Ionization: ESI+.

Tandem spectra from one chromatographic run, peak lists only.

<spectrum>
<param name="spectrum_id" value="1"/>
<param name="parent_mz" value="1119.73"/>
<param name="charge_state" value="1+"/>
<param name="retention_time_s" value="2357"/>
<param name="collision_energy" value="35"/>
<mz>487.04 595.25 632.37 664.27 744.37 781.46 794.36 796.33 910.49 952.77 962.35 978.27 1055.53 1062.05</mz>
<intensity>131 115 301 115 479 124 131 992 999 377 267 428 200 443</intensity>
</spectrum>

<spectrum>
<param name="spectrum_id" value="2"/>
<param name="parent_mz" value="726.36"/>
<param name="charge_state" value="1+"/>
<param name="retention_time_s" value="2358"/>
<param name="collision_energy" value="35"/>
<mz>251.25 298.28 329.24 399.22 433.30 441.78 458.10 508.56 509.84 512.14 519.46 552.97 564.54 607.52 608.50 609.37 626.77 628.82 665.19 666.21 668.15 682.01 684.72 685.65 692.23 697.50 703.03 708.08</mz>
<intensity>38 172 72 156 50 74 103 98 88 44 55 149 37 123 222 999 78 57 54 145 35 56 35 401 52 56 117 198</intensity>
</spectrum>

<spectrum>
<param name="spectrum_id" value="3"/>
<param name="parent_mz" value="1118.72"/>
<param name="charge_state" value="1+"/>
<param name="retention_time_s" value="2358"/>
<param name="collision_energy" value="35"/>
<mz>357.42 500.46 664.93 682.01 785.87 1001.04 1089.57 1100.43</mz>
<intensity>249 866 605 127 83 999 437 540</intensity>
</spectrum>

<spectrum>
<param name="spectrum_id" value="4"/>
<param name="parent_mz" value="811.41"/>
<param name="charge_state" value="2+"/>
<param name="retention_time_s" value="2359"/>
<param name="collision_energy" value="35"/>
<mz>308.31 666.02 666.98 680.06 681.02 722.68 723.52 727.77 728.64 736.60 737.53 788.12 788.91 793.13 793.85 801.81 994.31 995.45 1065.47 1066.63 1164.58 1165.58 1166.58 1221.57 1222.64 1223.70</mz>
<intensity>23 119 25 471 132 136 24 36 20 999 202 169 60 49 43 38 32 27 78 40 128 105 36 51 47 21</intensity>
</spectrum>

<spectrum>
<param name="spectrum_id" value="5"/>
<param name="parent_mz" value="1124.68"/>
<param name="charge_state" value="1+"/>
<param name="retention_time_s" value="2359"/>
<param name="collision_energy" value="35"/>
<mz>863.41 864.54 994.56 995.58 1037.90 1038.78 1065.62 1066.61 1095.56 1096.59 1105.68 1106.67</mz>
<intensity>22 21 65 74 23 32 695 999 21 36 155 283</intensity>
</spectrum>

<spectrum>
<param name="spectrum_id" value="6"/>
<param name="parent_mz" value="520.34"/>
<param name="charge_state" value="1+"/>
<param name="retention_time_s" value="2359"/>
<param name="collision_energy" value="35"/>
<mz>184.08 502.28</mz>
<intensity>999 544</intensity>
</spectrum>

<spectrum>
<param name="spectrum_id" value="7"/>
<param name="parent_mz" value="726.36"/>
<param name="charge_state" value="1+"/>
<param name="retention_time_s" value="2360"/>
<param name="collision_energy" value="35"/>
<mz>220.03 337.23 363.55 395.19 400.33 420.07 486.13 489.02 541.45 542.65 546.48 564.17 581.81 608.26 609.22 622.50 650.64 666.84 681.19 685.33 688.40 689.30 690.73 691.50 703.03 707.45 708.41 709.72</mz>
<intensity>146 128 128 112 77 111 92 114 77 90 76 99 137 298 999 117 86 122 80 643 166 75 177 80 286 84 204 141</intensity>
</spectrum>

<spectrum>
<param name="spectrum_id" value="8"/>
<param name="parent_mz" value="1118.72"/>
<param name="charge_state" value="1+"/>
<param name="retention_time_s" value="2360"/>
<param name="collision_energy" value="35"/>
<mz>371.28 372.30 458.36 487.27 666.06 1008.58 1059.74 1091.39</mz>
<intensity>256 545 505 964 395 957 138 999</intensity>
</spectrum>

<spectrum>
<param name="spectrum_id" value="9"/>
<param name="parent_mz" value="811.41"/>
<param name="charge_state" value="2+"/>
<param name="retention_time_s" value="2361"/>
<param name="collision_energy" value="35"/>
<mz>308.21 456.24 626.37 666.12 666.95 680.12 681.09 722.38 723.12 727.82 736.31 737.01 738.00 788.10 788.98 792.90 793.64 801.79 994.48 995.38 1065.45 1066.39 1164.53 1165.58 1166.64 1221.69 1222.68 1223.62</mz>
<intensity>39 25 25 153 43 769 137 116 112 92 693 999 40 261 70 42 165 71 43 28 95 62 215 140 61 100 55 27</intensity>
</spectrum>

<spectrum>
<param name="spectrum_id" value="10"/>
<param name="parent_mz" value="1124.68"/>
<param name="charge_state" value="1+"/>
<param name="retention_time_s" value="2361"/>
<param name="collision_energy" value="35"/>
<mz>864.42 994.59 995.62 1037.76 1038.79 1062.77 1065.64 1066.62 1096.57 1105.65 1106.64</mz>
<intensity>23 45 66 25 38 26 612 999 46 120 271</intensity>
</spectrum>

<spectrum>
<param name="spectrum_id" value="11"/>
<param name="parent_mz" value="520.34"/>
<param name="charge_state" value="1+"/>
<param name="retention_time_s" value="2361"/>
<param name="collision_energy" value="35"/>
<mz>184.17 502.42</mz>
<intensity>999 600</intensity>
</spectrum>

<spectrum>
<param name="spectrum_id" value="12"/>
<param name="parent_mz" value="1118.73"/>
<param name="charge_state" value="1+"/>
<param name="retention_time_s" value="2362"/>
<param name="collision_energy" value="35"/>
<mz>634.28 654.53 666.38 682.04 821.87 907.24 956.41 1100.78</mz>
<intensity>370 170 999 195 206 545 386 681</intensity>
</spectrum>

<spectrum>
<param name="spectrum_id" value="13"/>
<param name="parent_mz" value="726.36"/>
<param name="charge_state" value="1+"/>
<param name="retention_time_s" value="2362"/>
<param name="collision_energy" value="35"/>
<mz>291.05 365.35 374.19 396.28 415.13 439.00 501.16 509.21 511.20 514.29 515.27 538.51 564.79 577.51 606.30 607.32 608.32 609.38 628.26 662.04 685.50 690.31 707.79 708.67 709.92</mz>
<intensity>34 103 122 194 113 135 159 138 86 80 83 449 110 48 72 259 859 999 401 57 805 88 87 161 108</intensity>
</spectrum>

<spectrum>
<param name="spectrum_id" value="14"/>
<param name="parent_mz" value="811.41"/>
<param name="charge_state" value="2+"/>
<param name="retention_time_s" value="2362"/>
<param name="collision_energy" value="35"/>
<mz>666.13 666.87 680.14 680.98 722.38 723.20 727.75 736.63 737.46 788.15 788.94 793.32 794.17 802.11 994.50 995.52 1065.53 1066.54 1164.53 1165.58 1166.62 1221.62 1222.59</mz>
<intensity>126 27 451 108 53 89 43 999 199 142 37 88 52 25 33 23 69 43 155 125 37 67 47</intensity>
</spectrum>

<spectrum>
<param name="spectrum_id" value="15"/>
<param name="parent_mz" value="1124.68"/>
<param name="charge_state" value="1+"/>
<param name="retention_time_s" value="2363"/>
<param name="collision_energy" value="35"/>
<mz>863.52 994.54 995.62 1037.67 1038.60 1065.67 1066.63 1095.58 1096.71 1105.62 1106.60</mz>
<intensity>21 48 76 27 43 703 999 29 34 146 237</intensity>
</spectrum>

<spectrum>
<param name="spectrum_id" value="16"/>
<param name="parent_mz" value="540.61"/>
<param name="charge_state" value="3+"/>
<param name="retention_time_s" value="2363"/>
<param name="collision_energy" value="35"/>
<mz>156.27 177.11 183.44 209.87 255.31 268.29 276.90 327.40 368.73 378.19 383.44 397.29 407.45 409.25 412.20 436.40 443.49 476.31 477.20 481.11 496.24 503.98 522.40 523.27 564.32 579.12 736.40 802.89</mz>
<intensity>65 155 97 71 75 200 232 124 445 166 126 94 60 57 65 111 114 69 65 54 160 480 999 162 114 338 303 75</intensity>
</spectrum>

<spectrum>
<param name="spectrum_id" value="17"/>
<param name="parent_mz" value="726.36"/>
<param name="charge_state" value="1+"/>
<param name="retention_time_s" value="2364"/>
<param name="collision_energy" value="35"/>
<mz>249.84 267.14 319.25 332.14 454.98 458.15 469.42 485.99 539.37 547.22 564.16 572.20 577.41 581.73 608.40 609.34 611.55 614.45 623.39 646.98 676.98 680.21 685.48 697.67 702.80 707.25 708.66 716.57</mz>
<intensity>75 157 132 59 83 113 85 185 130 112 103 179 286 65 905 999 70 70 87 188 68 64 214 73 143 325 534 124</intensity>
</spectrum>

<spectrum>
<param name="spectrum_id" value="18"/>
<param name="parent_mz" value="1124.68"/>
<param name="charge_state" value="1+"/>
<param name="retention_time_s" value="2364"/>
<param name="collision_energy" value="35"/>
<mz>863.46 864.58 994.62 995.61 1038.63 1065.59 1066.67 1096.71 1105.67 1106.61</mz>
<intensity>21 21 41 63 42 575 999 36 131 255</intensity>
</spectrum>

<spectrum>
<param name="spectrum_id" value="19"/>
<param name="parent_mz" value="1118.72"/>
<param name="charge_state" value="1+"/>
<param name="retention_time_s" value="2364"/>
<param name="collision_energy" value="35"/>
<mz>430.35 586.92 956.00 1091.43</mz>
<intensity>382 938 999 421</intensity>
</spectrum>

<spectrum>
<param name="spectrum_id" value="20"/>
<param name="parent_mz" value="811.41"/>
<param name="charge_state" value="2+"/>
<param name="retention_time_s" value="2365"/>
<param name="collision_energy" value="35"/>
<mz>308.31 666.21 667.11 679.79 680.52 681.50 722.70 723.50 727.76 728.60 736.34 737.01 737.94 788.13 789.01 792.88 793.61 801.71 994.42 1065.57 1066.53 1067.51 1164.61 1165.62 1166.65 1221.61 1222.61 1223.57</mz>
<intensity>32 199 30 294 511 38 188 45 53 32 709 999 54 219 89 48 80 71 45 97 67 33 217 158 51 51 89 33</intensity>
</spectrum>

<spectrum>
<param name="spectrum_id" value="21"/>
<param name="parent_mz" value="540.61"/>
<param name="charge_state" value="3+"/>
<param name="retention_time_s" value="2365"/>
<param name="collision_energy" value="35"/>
<mz>176.63 179.33 312.19 326.93 328.37 348.35 356.25 357.45 365.06 376.43 406.01 440.92 461.73 466.28 479.09 482.09 483.15 487.25 505.95 510.19 522.69 523.38 530.83 531.55 679.85 681.50 737.01 809.26</mz>
<intensity>174 183 222 355 344 295 268 481 275 176 386 580 689 268 236 363 513 749 999 215 266 515 178 567 365 275 216 815</intensity>
</spectrum>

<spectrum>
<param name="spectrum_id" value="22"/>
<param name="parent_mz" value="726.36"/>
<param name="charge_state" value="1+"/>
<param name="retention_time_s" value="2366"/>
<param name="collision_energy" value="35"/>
<mz>333.52 346.98 382.70 413.17 446.74 467.61 503.21 589.84 608.36 609.46 613.61 628.45 641.12 651.34 667.09 675.78 677.40 685.47 689.13 690.77 698.46 699.69 703.06 703.79 707.13 708.47 711.52 726.04</mz>
<intensity>69 62 33 165 53 44 37 37 999 833 73 90 51 65 81 166 112 299 42 63 38 84 83 41 406 239 200 41</intensity>
</spectrum>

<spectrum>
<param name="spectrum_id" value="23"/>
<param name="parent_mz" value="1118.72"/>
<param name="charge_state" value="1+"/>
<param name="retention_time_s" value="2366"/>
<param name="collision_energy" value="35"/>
<mz>610.16 665.65 682.55 779.29 1008.79 1018.44 1061.14 1090.48 1100.13</mz>
<intensity>380 303 383 417 233 511 130 891 999</intensity>
</spectrum>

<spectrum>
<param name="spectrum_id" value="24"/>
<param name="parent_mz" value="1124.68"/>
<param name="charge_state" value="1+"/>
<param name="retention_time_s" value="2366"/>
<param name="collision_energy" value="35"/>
<mz>994.62 995.61 1037.65 1038.66 1065.61 1066.62 1095.65 1096.57 1105.65 1106.65</mz>
<intensity>49 65 26 38 636 999 22 30 133 262</intensity>
</spectrum>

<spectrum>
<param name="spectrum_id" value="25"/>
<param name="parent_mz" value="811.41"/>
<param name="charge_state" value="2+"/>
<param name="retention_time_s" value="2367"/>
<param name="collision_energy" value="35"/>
<mz>456.20 666.15 680.06 680.99 722.69 723.54 727.77 736.60 737.51 787.86 788.53 793.11 794.03 801.46 802.14 994.43 1065.52 1066.51 1164.55 1165.51 1166.59 1221.60 1222.59</mz>
<intensity>28 119 419 59 124 23 32 999 115 85 124 64 39 27 28 26 61 46 150 111 31 51 46</intensity>
</spectrum>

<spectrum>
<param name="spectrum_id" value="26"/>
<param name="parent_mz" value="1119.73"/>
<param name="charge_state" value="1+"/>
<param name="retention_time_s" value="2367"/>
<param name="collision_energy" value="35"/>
<mz>397.19 409.50 522.25 585.54 598.84 646.10 766.25 853.45 895.47 911.65 957.15 958.50 962.59 1008.61 1061.47 1075.72 1091.90 1101.31 1103.19</mz>
<intensity>224 227 295 216 424 450 202 391 264 118 244 485 845 341 447 714 999 116 150</intensity>
</spectrum>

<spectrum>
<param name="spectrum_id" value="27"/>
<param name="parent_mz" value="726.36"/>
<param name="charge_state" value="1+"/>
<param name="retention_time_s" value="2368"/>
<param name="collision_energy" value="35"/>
<mz>222.97 240.26 309.99 356.20 398.95 410.93 432.17 433.28 442.76 526.33 527.28 538.80 550.02 581.28 596.40 608.34 609.29 635.61 637.41 671.50 682.54 685.13 685.79 689.22 690.24 707.37 708.23 711.00</mz>
<intensity>29 34 74 38 42 61 26 32 30 47 49 35 252 77 48 441 999 97 35 140 32 293 149 41 74 200 224 69</intensity>
</spectrum>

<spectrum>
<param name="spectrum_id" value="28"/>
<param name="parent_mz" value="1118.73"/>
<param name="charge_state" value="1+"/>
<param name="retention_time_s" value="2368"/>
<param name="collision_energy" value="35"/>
<mz>398.34 486.21 499.15 500.05 614.58 744.82 914.44 946.77 1000.30 1012.93 1061.60 1090.74</mz>
<intensity>133 126 416 246 177 221 377 55 212 575 351 999</intensity>
</spectrum>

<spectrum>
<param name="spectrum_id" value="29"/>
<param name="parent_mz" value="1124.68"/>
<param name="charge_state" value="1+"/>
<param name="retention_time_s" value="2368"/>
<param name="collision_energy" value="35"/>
<mz>994.64 995.65 1037.69 1038.67 1065.63 1066.63 1095.53 1096.72 1105.68 1106.65</mz>
<intensity>46 58 29 40 642 999 27 33 160 224</intensity>
</spectrum>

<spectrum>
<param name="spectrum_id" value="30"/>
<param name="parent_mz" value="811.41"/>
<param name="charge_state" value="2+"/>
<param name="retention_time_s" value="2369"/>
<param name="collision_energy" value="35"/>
<mz>666.23 666.96 679.80 680.42 681.05 722.66 723.54 728.12 736.68 737.54 788.19 789.00 793.10 793.93 801.71 994.37 1065.49 1066.51 1164.55 1165.60 1166.72 1221.64 1222.64</mz>
<intensity>111 27 191 274 89 129 36 66 999 168 149 58 64 60 34 31 62 63 122 126 27 67 56</intensity>
</spectrum>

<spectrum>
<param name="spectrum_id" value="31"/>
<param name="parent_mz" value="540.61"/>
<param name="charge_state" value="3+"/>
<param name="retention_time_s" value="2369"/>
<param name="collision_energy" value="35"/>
<mz>217.87 263.07 268.34 327.32 341.26 398.13 427.01 440.00 444.91 478.89 480.13 484.18 485.31 509.79 518.83 523.35 524.30 525.96 529.63 611.34 626.33 637.57 728.59 736.44 737.16 808.49 839.54 1066.22</mz>
<intensity>70 162 131 377 130 96 134 90 90 393 100 173 121 247 204 265 76 187 158 70 85 119 164 999 719 212 70 107</intensity>
</spectrum>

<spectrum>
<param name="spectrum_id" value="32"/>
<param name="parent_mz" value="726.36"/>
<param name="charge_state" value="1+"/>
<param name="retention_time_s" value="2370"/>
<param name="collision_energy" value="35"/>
<mz>219.92 319.30 347.38 414.39 430.57 465.30 469.50 487.48 492.28 512.26 606.95 608.33 609.41 610.28 615.33 618.27 639.17 655.15 666.80 679.64 680.63 685.46 690.25 707.99 708.60 709.72 711.34 726.57</mz>
<intensity>144 88 102 101 112 151 138 134 107 151 79 688 999 81 173 163 115 149 82 106 85 283 192 457 525 207 100 238</intensity>
</spectrum>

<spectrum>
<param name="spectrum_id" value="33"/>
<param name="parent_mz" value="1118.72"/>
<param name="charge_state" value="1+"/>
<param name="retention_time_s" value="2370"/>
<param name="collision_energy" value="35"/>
<mz>501.23 529.42 578.47 650.59 794.59 934.78 956.01 989.31 994.49 1054.38 1091.69 1100.98</mz>
<intensity>508 273 301 467 350 999 452 581 335 215 451 848</intensity>
</spectrum>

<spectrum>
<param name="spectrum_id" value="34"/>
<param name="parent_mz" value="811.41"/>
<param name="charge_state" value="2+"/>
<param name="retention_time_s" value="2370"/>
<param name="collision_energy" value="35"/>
<mz>308.19 665.76 666.65 680.16 680.95 722.79 723.60 727.68 728.39 736.68 737.49 787.95 788.57 792.79 793.63 794.38 801.77 994.54 995.42 1065.41 1066.51 1067.58 1164.60 1165.60 1166.64 1221.54 1222.66 1223.63</mz>
<intensity>31 59 117 442 195 145 33 45 27 999 290 68 180 27 98 38 33 23 32 78 63 20 156 146 48 52 79 29</intensity>
</spectrum>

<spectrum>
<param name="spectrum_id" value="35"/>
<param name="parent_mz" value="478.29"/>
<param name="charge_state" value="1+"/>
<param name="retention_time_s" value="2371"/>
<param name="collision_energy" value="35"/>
<mz>245.31 263.31 306.22 337.26 417.13 460.12</mz>
<intensity>20 38 32 789 51 999</intensity>
</spectrum>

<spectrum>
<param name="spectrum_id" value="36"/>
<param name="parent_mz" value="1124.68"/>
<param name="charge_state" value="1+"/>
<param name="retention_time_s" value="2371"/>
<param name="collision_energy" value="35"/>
<mz>994.56 995.62 1037.58 1038.59 1065.72 1066.65 1096.74 1105.65 1106.67</mz>
<intensity>55 87 24 52 663 999 41 145 265</intensity>
</spectrum>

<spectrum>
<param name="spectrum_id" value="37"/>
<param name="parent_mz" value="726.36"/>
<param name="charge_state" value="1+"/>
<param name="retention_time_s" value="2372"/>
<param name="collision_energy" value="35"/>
<mz>261.07 392.38 399.34 414.28 459.10 554.68 569.31 581.30 594.91 599.20 607.05 608.49 609.30 619.45 623.61 635.63 655.89 667.29 673.11 679.37 685.53 689.52 702.90 703.52 707.35 708.11 708.72 709.56</mz>
<intensity>53 79 58 131 54 320 148 121 67 44 51 322 999 189 95 46 133 46 48 100 208 135 390 44 549 429 173 225</intensity>
</spectrum>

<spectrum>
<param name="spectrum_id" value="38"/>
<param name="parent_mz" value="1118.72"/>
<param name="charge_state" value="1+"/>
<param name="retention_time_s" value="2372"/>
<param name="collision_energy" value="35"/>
<mz>485.42 675.33 819.68 1009.15 1063.08 1090.67</mz>
<intensity>94 376 172 999 102 783</intensity>
</spectrum>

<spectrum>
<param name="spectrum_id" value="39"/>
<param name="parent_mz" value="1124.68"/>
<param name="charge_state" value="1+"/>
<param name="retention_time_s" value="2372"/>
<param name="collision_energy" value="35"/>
<mz>994.56 995.56 1037.65 1038.67 1065.65 1066.61 1095.64 1096.68 1105.65 1106.65</mz>
<intensity>45 66 21 35 653 999 25 37 143 271</intensity>
</spectrum>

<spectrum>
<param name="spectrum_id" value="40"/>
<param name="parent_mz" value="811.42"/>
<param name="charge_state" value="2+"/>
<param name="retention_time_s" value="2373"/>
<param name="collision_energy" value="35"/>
<mz>308.23 439.31 456.19 538.36 665.79 666.54 680.17 681.04 722.68 723.49 727.81 728.56 736.32 737.07 788.18 789.08 793.23 794.00 801.68 994.44 995.52 1065.53 1066.57 1164.55 1165.56 1166.59 1221.65 1222.63</mz>
<intensity>25 23 22 24 50 109 577 84 127 45 59 32 406 999 220 61 72 60 65 47 31 62 65 161 156 33 76 61</intensity>
</spectrum>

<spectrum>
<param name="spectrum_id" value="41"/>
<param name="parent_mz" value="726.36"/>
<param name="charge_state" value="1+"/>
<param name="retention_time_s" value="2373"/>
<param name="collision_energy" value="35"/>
<mz>302.40 322.04 333.28 413.06 414.20 459.20 493.32 503.96 514.59 528.77 540.52 546.48 552.24 555.55 563.07 564.62 584.86 608.32 609.34 627.28 649.66 654.42 682.82 684.45 685.60 690.88 707.38 708.15</mz>
<intensity>98 90 141 121 96 151 223 140 93 157 118 84 102 368 114 142 167 517 999 147 113 169 170 116 394 171 984 438</intensity>
</spectrum>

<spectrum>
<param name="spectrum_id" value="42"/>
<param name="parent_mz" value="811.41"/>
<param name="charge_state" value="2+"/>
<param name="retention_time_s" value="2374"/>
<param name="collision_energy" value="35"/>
<mz>308.20 666.09 666.97 679.80 680.54 681.48 722.77 727.43 728.14 736.65 737.41 738.04 788.15 788.96 793.26 793.97 801.72 994.53 995.55 1065.54 1066.54 1164.53 1165.50 1166.58 1221.56 1222.59</mz>
<intensity>31 110 28 232 303 29 119 25 50 999 210 48 218 20 71 70 54 32 24 73 25 146 114 33 64 56</intensity>
</spectrum>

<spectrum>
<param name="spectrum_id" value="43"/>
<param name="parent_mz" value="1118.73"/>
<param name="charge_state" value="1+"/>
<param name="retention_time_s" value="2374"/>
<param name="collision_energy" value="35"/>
<mz>609.82 619.60 906.93 1008.95 1073.68 1100.63 1102.88</mz>
<intensity>421 219 369 841 295 471 999</intensity>
</spectrum>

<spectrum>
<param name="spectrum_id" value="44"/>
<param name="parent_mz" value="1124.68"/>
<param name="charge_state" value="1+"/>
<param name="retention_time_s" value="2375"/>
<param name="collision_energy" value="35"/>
<mz>863.59 899.61 994.59 995.60 1037.65 1038.61 1065.71 1066.67 1095.64 1096.74 1105.65 1106.61</mz>
<intensity>23 22 64 64 34 38 864 999 31 28 180 240</intensity>
</spectrum>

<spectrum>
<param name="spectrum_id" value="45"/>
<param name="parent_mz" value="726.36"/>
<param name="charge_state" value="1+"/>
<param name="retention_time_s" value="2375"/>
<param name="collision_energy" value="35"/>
<mz>329.33 337.52 395.23 413.46 414.27 426.10 442.87 454.38 456.17 487.08 558.47 582.40 592.33 608.31 609.39 626.28 628.72 633.56 637.45 662.50 663.55 665.45 669.00 682.71 685.45 690.52 707.65 708.69</mz>
<intensity>66 59 93 43 165 65 87 90 47 266 69 84 55 215 999 116 92 81 52 50 129 81 69 59 56 121 106 241</intensity>
</spectrum>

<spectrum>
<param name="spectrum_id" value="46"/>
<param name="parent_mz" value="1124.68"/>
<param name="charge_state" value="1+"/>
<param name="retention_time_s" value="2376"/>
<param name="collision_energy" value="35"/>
<mz>899.61 994.55 995.59 1038.63 1065.64 1066.63 1096.75 1105.81 1106.69</mz>
<intensity>21 45 62 44 544 999 40 149 222</intensity>
</spectrum>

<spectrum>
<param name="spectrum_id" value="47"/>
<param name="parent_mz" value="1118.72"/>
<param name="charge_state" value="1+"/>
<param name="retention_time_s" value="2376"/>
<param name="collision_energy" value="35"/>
<mz>624.28 666.69 722.55 865.71 910.37 1002.70 1008.71 1100.23 1100.88 1101.63</mz>
<intensity>502 902 556 557 901 999 377 587 378 242</intensity>
</spectrum>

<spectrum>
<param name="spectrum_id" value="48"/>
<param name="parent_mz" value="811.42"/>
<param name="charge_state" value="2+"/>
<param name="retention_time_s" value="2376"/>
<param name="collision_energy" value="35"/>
<mz>308.21 666.15 666.95 680.09 680.98 722.72 723.48 727.72 728.51 736.63 737.52 788.20 789.00 793.33 794.14 802.01 994.42 995.42 1065.49 1066.51 1164.47 1165.57 1166.62 1221.55 1222.55</mz>
<intensity>33 133 21 437 97 128 30 44 23 999 137 172 32 76 39 43 29 21 68 43 140 100 23 55 51</intensity>
</spectrum>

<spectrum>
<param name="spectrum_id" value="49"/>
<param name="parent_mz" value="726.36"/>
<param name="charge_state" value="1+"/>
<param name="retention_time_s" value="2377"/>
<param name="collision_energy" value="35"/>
<mz>252.94 268.01 285.27 329.24 417.47 431.38 433.99 459.43 515.71 519.40 524.74 533.46 540.36 564.76 608.37 609.36 619.53 622.74 625.79 630.66 636.05 644.99 654.35 685.59 703.45 707.40 708.24 719.61</mz>
<intensity>73 73 93 66 221 81 74 82 99 128 102 67 139 69 999 891 61 80 72 141 65 74 82 119 155 532 100 138</intensity>
</spectrum>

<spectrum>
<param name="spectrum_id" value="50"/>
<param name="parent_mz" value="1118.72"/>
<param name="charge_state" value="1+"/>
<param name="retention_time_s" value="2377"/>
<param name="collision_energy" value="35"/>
<mz>515.47 519.38 539.41 654.88 662.62 664.65 877.21 1030.46 1060.40 1074.96 1090.93 1091.63 1100.98</mz>
<intensity>695 355 190 119 220 616 244 999 586 367 471 977 322</intensity>
</spectrum>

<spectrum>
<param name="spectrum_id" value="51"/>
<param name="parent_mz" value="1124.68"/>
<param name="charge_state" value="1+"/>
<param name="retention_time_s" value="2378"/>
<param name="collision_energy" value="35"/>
<mz>863.48 864.61 994.54 995.57 1037.67 1038.72 1065.67 1066.62 1095.65 1096.73 1105.68 1106.64</mz>
<intensity>22 21 70 74 36 31 999 852 29 35 256 215</intensity>
</spectrum>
